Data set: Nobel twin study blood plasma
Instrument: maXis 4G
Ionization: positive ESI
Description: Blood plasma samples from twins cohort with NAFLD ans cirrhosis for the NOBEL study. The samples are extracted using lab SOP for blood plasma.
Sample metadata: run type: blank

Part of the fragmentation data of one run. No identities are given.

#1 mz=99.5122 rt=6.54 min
76.015 18
78.999 42
82.996 21
87.006 82
88.003 44
88.020 25
89.001 23
96.010 93
97.009 100
98.003 37

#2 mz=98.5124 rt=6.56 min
77.002 10
85.057 10
86.008 16
87.004 63
88.004 54
88.024 12
96.010 100
97.010 36

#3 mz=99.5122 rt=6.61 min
79.000 15
79.020 5
80.001 16
82.065 15
87.003 46
88.004 47
88.022 11
96.009 64
97.011 100
98.008 23

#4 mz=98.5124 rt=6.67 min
76.017 15
77.999 16
87.003 100
88.002 19
88.023 35
88.051 5
96.009 46
96.032 16
97.009 91

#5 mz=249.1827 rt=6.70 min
98.979 8
130.978 6
157.021 6
168.918 9
169.132 11
227.035 7
231.184 10
241.047 11
246.989 6
249.184 100

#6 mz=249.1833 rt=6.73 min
135.085 34
169.055 100
170.052 24
177.098 27
178.058 85
205.069 22
214.076 24
227.083 59
236.085 29
249.186 85

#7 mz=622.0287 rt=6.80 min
227.927 6
228.912 4
229.934 4
248.921 5
267.941 4
291.938 5
437.195 11
455.990 8
539.999 7
622.030 100

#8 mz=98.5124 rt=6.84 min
87.004 100
96.009 42
97.009 41

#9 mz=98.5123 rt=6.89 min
78.001 20
78.998 24
82.001 18
82.998 17
84.944 20
85.024 23
87.005 81
88.004 54
96.010 100
97.009 50

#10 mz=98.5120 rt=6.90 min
79.000 12
82.999 12
86.008 13
87.004 100
88.003 48
96.011 53
97.011 12

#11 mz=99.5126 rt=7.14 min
79.000 29
86.023 22
87.005 75
88.005 37
88.024 23
89.002 17
94.000 12
96.011 35
97.011 100
98.009 43

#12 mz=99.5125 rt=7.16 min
78.999 22
83.996 11
85.023 11
87.004 41
88.005 94
88.024 26
96.010 32
97.010 100
97.106 10
98.008 53

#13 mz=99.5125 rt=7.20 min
77.997 31
78.998 12
79.019 10
87.006 57
88.004 79
88.022 13
96.012 33
97.009 100
97.992 12
98.009 22

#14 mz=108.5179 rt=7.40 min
83.998 33
86.007 27
87.004 100
90.904 11
96.011 59
97.009 45
98.010 29
100.942 21

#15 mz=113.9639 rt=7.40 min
90.949 100
99.006 83
110.911 27
113.966 93

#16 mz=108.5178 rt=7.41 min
83.001 20
87.004 100
89.001 27
92.996 21
96.009 53
96.031 22
97.010 37
97.027 31
98.012 62
105.039 24

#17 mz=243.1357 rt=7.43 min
133.111 13
141.959 25
160.942 11
184.889 15
185.993 22
198.024 11
203.975 12
215.967 11
226.910 11
243.137 100

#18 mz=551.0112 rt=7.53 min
115.961 27
169.961 26
399.907 26
480.993 33
525.989 38
526.998 44
527.995 57
536.990 100
537.490 25
537.987 26

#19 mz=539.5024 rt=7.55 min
87.044 20
181.015 37
247.946 26
254.879 24
374.868 26
395.161 24
463.125 21
498.498 33
507.499 100
508.005 37

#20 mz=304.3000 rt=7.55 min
91.053 22
156.117 8
169.945 9
184.885 8
201.844 9
212.240 42
214.907 10
234.900 10
240.882 10
304.303 100

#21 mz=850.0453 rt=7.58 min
184.074 10
203.121 8
324.125 8
749.731 9
807.946 9
808.003 100
809.013 29
814.266 8
837.720 9
850.047 33

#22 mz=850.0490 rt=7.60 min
124.993 7
228.914 7
411.933 8
436.942 7
675.970 12
780.927 9
807.406 12
808.000 100
809.006 22
850.043 36

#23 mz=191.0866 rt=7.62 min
84.937 10
149.093 8
157.898 10
165.068 14
166.794 6
166.955 11
166.999 11
176.918 13
189.095 15
191.089 100

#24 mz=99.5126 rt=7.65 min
77.999 9
83.999 9
87.005 14
88.004 63
88.024 9
94.031 8
96.010 24
96.034 8
97.009 100
98.007 8

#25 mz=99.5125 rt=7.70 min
78.999 14
79.019 7
79.991 6
85.025 13
87.002 18
88.004 65
88.025 20
89.002 19
97.010 100
98.008 16

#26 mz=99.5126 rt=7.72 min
78.999 19
79.997 6
87.003 19
88.004 35
89.004 13
93.001 6
96.008 31
96.034 6
97.010 100
98.007 6

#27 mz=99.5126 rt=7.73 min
77.070 5
77.997 8
79.000 11
87.004 15
88.005 31
89.001 8
93.003 5
94.029 4
97.010 100
98.005 21

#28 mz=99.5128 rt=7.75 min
79.000 36
82.994 10
87.004 55
88.005 85
88.955 8
89.002 17
93.998 9
96.008 38
97.010 100
98.008 64

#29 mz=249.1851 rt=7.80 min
76.929 6
105.072 13
133.967 7
137.057 7
137.069 7
186.964 7
193.127 13
194.125 13
216.024 7
249.183 100

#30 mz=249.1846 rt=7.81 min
131.929 5
133.063 5
140.891 5
155.902 6
163.097 5
193.123 31
216.971 5
232.949 5
237.909 6
249.188 100

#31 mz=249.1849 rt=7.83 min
133.062 6
137.063 5
159.022 5
181.008 5
193.122 31
209.118 4
212.104 4
222.132 4
234.156 6
249.187 100

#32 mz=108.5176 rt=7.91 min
77.999 45
82.996 26
85.008 24
87.005 100
88.000 17
95.011 16
96.010 43
98.016 23
99.014 9
105.016 9

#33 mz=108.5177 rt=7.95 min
81.992 21
86.009 27
87.005 100
89.001 22
96.011 91
97.009 14
98.015 46
106.017 25

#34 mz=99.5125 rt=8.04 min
78.999 33
79.996 8
83.996 11
87.004 13
88.004 83
89.004 11
94.028 13
96.010 22
97.011 100
98.007 47

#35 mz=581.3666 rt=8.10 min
137.101 6
155.069 5
188.026 5
299.149 11
311.095 5
324.312 7
478.041 7
478.273 8
545.147 8
581.368 100

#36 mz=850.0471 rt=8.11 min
93.072 11
197.122 8
208.920 8
212.912 10
221.056 7
675.977 10
807.945 12
808.004 100
809.016 19
850.042 24

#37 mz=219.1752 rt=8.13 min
83.932 8
135.928 22
137.917 8
140.969 7
155.934 7
178.952 9
179.000 7
188.097 7
203.145 9
219.176 100

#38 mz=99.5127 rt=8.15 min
78.998 23
79.998 8
84.945 10
87.005 34
88.005 56
89.002 13
93.997 7
96.010 28
97.010 100
98.007 40

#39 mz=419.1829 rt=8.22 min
191.111 12
197.050 12
208.883 11
239.812 11
241.900 11
275.967 12
360.204 13
360.819 11
371.275 14
419.183 100

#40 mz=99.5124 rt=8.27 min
76.018 5
79.001 5
87.004 21
87.984 4
88.005 87
89.002 19
95.989 4
96.009 30
97.010 100
98.009 30

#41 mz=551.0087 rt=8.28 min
95.010 100
115.964 79
117.960 43
471.986 33
526.987 31
527.999 24
528.488 31
536.991 79
538.513 26
539.494 26

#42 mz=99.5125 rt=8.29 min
77.996 4
79.006 7
85.025 4
87.005 16
88.004 72
89.004 12
96.010 13
96.977 6
97.009 100
98.007 20

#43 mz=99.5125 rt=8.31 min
77.996 5
79.000 8
87.003 26
88.004 39
89.002 4
90.909 3
93.002 3
96.011 14
97.010 100
98.007 20

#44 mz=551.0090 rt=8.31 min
83.023 27
95.010 29
115.960 32
228.905 38
457.932 25
507.503 37
526.986 65
527.990 100
528.497 76
536.992 72

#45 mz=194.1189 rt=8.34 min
95.044 7
116.975 10
123.043 9
131.947 11
135.047 18
194.119 100

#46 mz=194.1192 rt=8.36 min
107.052 17
110.070 16
113.938 13
128.953 14
131.930 17
133.926 13
152.930 14
169.953 20
175.095 13
194.117 100

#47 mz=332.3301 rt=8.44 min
91.053 16
97.045 8
180.042 6
207.121 8
218.995 7
240.267 38
241.271 7
255.789 7
322.926 8
332.334 100

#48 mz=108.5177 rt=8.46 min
77.999 21
85.006 22
87.005 89
94.009 16
96.010 45
96.035 17
97.011 100
105.017 15
106.017 13
107.017 29

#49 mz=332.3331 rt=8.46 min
91.055 27
124.084 15
162.923 11
189.005 13
189.111 13
211.206 16
219.879 22
238.846 12
240.268 49
332.334 100

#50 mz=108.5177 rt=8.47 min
77.001 15
77.999 27
85.020 16
87.005 100
96.010 32
97.011 41
98.015 30
105.017 22
105.040 13
106.014 34

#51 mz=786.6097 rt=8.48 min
86.098 8
120.083 5
125.000 6
184.074 100
186.081 7
189.011 5
600.618 5
700.026 5
784.586 10
786.613 15

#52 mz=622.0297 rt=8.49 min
172.968 5
212.918 6
247.931 5
274.929 8
289.948 6
382.196 5
489.806 5
540.009 14
558.019 9
622.029 100

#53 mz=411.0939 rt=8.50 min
84.959 19
133.063 15
137.095 17
140.069 12
193.047 11
279.912 11
353.795 11
371.066 16
381.278 11
411.096 100

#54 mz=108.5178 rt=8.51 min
77.999 18
85.005 5
86.006 27
87.005 100
95.010 13
96.009 51
97.009 25
98.009 14
105.014 21
106.012 13

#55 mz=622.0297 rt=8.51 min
242.930 3
269.937 3
332.932 4
337.196 3
351.955 3
413.979 6
457.981 3
485.227 3
540.007 12
622.030 100

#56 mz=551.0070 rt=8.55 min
115.965 12
344.698 12
467.652 13
475.933 14
510.495 13
527.992 33
528.496 17
536.999 100
537.496 25
538.003 26

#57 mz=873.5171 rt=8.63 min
112.084 6
165.092 7
177.029 6
182.102 6
247.151 7
316.153 6
441.725 6
853.412 11
870.564 8
873.520 100

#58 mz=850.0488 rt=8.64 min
175.990 11
205.109 7
246.921 7
321.243 13
457.008 7
675.976 16
808.004 100
809.003 32
810.012 9
850.051 19

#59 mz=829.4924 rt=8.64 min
86.098 8
129.104 12
184.077 18
185.095 10
289.058 8
297.929 8
325.168 8
406.684 8
826.538 9
829.494 100

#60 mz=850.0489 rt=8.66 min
212.913 7
227.924 7
245.933 10
256.963 9
320.928 10
675.967 8
808.002 100
809.008 27
810.007 7
850.041 22

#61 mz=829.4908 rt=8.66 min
80.947 5
117.054 5
184.073 5
214.118 4
359.210 6
375.174 5
707.116 5
736.429 4
826.535 8
829.496 100

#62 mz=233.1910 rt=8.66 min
95.084 13
117.074 11
134.938 9
146.893 13
164.970 11
174.902 10
185.961 11
193.967 10
217.159 60
233.192 100

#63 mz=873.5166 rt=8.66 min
82.942 12
261.019 13
301.789 12
494.098 11
608.359 15
801.497 13
816.016 11
853.307 11
869.555 13
873.523 100

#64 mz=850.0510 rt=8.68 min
87.045 13
245.934 18
582.970 13
668.842 14
675.989 16
807.998 100
809.021 32
810.015 14
835.846 16
850.044 45

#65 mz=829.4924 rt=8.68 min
221.064 5
221.119 5
257.133 6
271.152 8
322.183 6
347.049 6
439.776 7
463.739 6
778.094 5
829.492 100

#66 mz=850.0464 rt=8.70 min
230.926 5
248.908 5
431.950 10
451.957 5
543.960 6
544.970 6
675.987 14
807.998 100
808.995 14
850.034 7

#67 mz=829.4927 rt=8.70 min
81.069 14
84.083 23
184.072 44
298.195 13
389.070 13
408.863 14
587.061 13
617.127 16
807.992 17
829.485 100

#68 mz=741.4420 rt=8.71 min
184.073 3
195.174 2
271.151 3
491.251 2
502.999 2
669.359 3
737.503 4
738.495 3
739.499 2
741.439 100

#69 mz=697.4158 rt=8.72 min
124.998 4
181.987 4
183.059 4
184.075 30
378.451 4
447.218 4
558.115 4
579.325 3
598.609 3
697.414 100

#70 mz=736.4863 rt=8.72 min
135.117 21
233.193 26
287.159 29
315.135 30
394.903 23
451.842 17
587.843 21
591.003 23
671.961 18
736.482 100

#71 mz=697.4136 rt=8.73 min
184.073 20
227.091 3
235.141 4
243.120 3
316.821 3
396.387 3
531.563 4
625.334 4
639.413 3
697.414 100

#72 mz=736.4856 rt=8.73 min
89.062 28
121.063 30
139.088 32
170.012 28
184.075 28
217.075 30
302.984 41
507.236 35
669.339 32
736.478 100

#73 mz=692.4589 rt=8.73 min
133.087 13
183.063 21
216.092 12
221.912 20
243.088 19
271.114 22
303.234 15
331.128 14
650.968 13
692.465 100

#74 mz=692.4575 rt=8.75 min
113.134 10
124.036 10
134.091 11
205.103 26
209.086 12
250.140 11
271.147 16
455.684 10
600.066 10
692.462 100

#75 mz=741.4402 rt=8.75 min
120.083 4
184.071 8
194.038 5
263.240 6
321.207 5
364.731 5
387.792 6
464.237 5
611.531 5
741.439 100

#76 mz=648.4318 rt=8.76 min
167.113 19
176.103 12
177.117 14
215.176 15
459.282 13
461.942 12
497.782 12
603.413 11
619.710 13
648.433 100

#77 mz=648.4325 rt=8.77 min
185.099 9
233.198 8
275.792 7
277.216 10
315.142 11
442.091 7
491.281 7
499.947 7
603.410 13
648.435 100

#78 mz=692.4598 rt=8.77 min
117.055 23
139.075 19
271.119 28
281.239 25
317.083 23
408.841 22
409.998 27
477.103 23
668.905 23
692.453 100

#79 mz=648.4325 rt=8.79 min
121.066 21
135.084 11
163.083 15
165.096 20
185.892 11
205.107 12
271.152 12
303.235 12
580.991 13
648.423 100

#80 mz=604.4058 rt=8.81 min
121.065 52
205.112 12
205.979 16
221.148 11
233.195 28
272.980 12
279.941 11
559.388 14
573.688 11
604.404 100

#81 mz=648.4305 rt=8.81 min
118.091 82
155.027 100
293.161 86
348.167 84
430.787 98
439.096 76
457.828 73
559.492 82
602.781 92
645.328 98

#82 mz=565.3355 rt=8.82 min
274.962 2
344.182 2
350.833 3
442.959 2
495.249 3
498.602 2
554.995 2
560.697 2
562.378 4
565.337 100

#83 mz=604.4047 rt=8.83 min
104.959 11
117.053 12
133.082 21
140.039 12
233.189 22
321.251 13
331.219 11
544.576 14
573.188 11
604.407 100

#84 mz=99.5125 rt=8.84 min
78.999 12
79.997 6
88.005 47
89.000 10
96.011 16
97.010 100
97.985 5
98.008 33

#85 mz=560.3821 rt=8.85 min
127.072 10
165.090 12
233.191 10
253.783 10
277.225 18
420.211 13
433.836 10
515.347 14
552.215 11
560.380 100

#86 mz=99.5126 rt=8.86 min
79.001 7
83.997 5
87.004 11
87.026 6
88.004 58
89.000 13
96.989 5
97.010 100
97.030 5
98.007 32

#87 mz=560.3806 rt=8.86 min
121.063 30
123.081 26
203.176 26
233.192 34
277.221 33
395.486 23
427.196 26
475.199 23
509.963 23
560.383 100

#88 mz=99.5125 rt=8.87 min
78.999 19
79.019 10
87.001 7
88.004 75
88.024 13
89.003 9
94.028 5
96.008 19
97.009 100
98.007 16

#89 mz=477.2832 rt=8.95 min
86.097 4
99.080 4
184.071 4
213.009 4
382.366 5
384.747 4
428.749 5
432.937 5
474.328 4
477.284 100

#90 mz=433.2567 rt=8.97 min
123.080 10
133.981 10
158.907 9
167.920 9
174.948 9
204.003 12
238.147 11
263.247 9
311.293 17
433.254 100

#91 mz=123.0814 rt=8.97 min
78.930 16
79.055 16
83.060 17
119.957 27
123.081 100

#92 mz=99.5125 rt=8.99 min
78.998 14
79.996 11
86.015 5
87.004 27
88.004 54
89.002 10
97.009 100
97.035 6
97.101 6
98.008 24

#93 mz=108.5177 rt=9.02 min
77.999 36
87.005 49
95.010 81
96.010 96
97.011 100
98.010 73
104.017 35
105.015 34
106.013 75

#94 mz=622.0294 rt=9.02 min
125.991 4
170.965 3
191.957 4
244.919 4
245.937 7
269.940 3
291.932 4
455.993 3
540.000 10
622.031 100

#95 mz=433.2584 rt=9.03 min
181.080 14
265.013 14
287.838 14
295.099 16
316.128 18
390.760 16
415.286 15
421.802 17
430.756 19
433.258 100

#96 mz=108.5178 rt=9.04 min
78.001 40
87.004 100
88.004 52
96.010 49
97.017 17
97.031 16
98.016 74
100.002 16
106.041 18
107.012 30

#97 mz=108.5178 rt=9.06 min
77.999 9
86.008 25
87.005 100
88.009 21
95.013 10
96.010 92
97.008 21
98.013 40
99.012 13
106.017 27

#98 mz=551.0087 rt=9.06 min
115.966 33
247.926 23
267.199 18
372.107 17
433.941 22
468.231 19
527.990 43
528.997 26
537.000 100
538.996 26

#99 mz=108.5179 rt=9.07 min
77.998 27
82.997 20
86.007 17
87.005 68
90.902 16
93.936 37
96.010 100
97.009 35
98.006 19
106.016 33

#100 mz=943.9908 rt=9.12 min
134.994 22
159.007 17
159.093 18
175.086 17
322.992 19
528.770 31
571.259 17
618.773 17
809.426 18
943.995 100

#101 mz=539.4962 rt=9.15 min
83.021 19
480.488 20
498.492 47
507.499 100
507.995 29
516.500 21
519.004 23
537.285 20
537.348 25
537.540 18

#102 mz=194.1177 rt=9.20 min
107.032 13
135.046 32
135.081 13
148.001 17
150.960 14
152.978 14
154.935 18
178.972 17
188.958 16
194.121 100

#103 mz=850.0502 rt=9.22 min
110.072 8
184.072 17
212.913 8
321.918 7
325.241 6
431.940 6
543.949 6
563.973 14
808.003 100
809.002 13

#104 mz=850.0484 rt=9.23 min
184.075 18
245.935 18
247.938 7
319.944 9
640.472 7
808.003 100
808.998 10
809.035 8
810.006 13
850.052 8

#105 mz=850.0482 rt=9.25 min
184.074 18
247.934 5
258.157 6
319.937 6
451.951 7
635.961 7
655.963 7
656.662 5
808.000 100
809.014 20

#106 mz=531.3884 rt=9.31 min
184.071 6
199.055 6
209.018 7
212.141 6
288.824 7
330.149 6
360.851 7
477.756 8
493.262 6
531.386 100

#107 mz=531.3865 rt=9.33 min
168.004 6
250.961 6
264.139 6
329.201 6
348.701 7
367.722 8
436.740 6
446.757 7
463.249 7
531.388 100

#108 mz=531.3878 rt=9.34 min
177.032 12
206.009 13
226.024 11
342.832 14
343.932 13
357.949 11
427.201 12
428.720 11
529.275 20
531.390 100

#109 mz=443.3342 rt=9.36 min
74.985 6
115.035 8
118.921 9
181.032 8
197.067 6
197.923 9
379.701 8
383.753 6
431.805 7
443.337 100

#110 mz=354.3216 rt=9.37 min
81.057 24
151.150 46
172.985 32
184.072 100
203.880 21
264.270 71
331.305 69
331.918 22
332.301 33
349.316 27

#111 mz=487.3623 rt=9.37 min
97.030 12
97.064 12
263.860 15
280.786 10
305.847 15
368.799 12
401.164 12
445.743 15
464.277 13
487.357 100

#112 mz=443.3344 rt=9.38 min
96.971 8
125.038 9
179.037 8
182.908 8
218.971 8
253.044 8
408.255 7
419.774 8
423.297 7
443.334 100

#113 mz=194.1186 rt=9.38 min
111.947 11
135.041 43
136.082 18
137.922 12
142.971 11
146.044 17
146.951 16
154.958 14
172.981 11
194.119 100

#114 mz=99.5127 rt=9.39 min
79.000 10
79.997 8
83.997 9
87.004 24
88.004 59
89.000 16
93.004 4
96.009 11
97.009 100
98.008 41

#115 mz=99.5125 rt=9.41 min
77.998 4
78.083 3
78.999 14
79.998 4
87.005 17
88.005 53
89.002 9
96.010 22
97.009 100
98.007 25

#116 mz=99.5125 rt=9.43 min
78.999 16
84.002 3
87.005 18
88.004 94
89.003 25
93.001 4
96.010 28
97.010 100
98.006 48

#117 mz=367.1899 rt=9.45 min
145.018 23
170.998 35
174.991 51
189.010 24
303.143 26
321.159 56
339.172 100
341.165 38
344.178 44
346.171 23

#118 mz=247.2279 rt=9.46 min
124.089 52
140.982 16
146.995 14
148.086 15
168.984 14
189.116 18
207.982 10
212.148 100
224.942 14
237.876 17
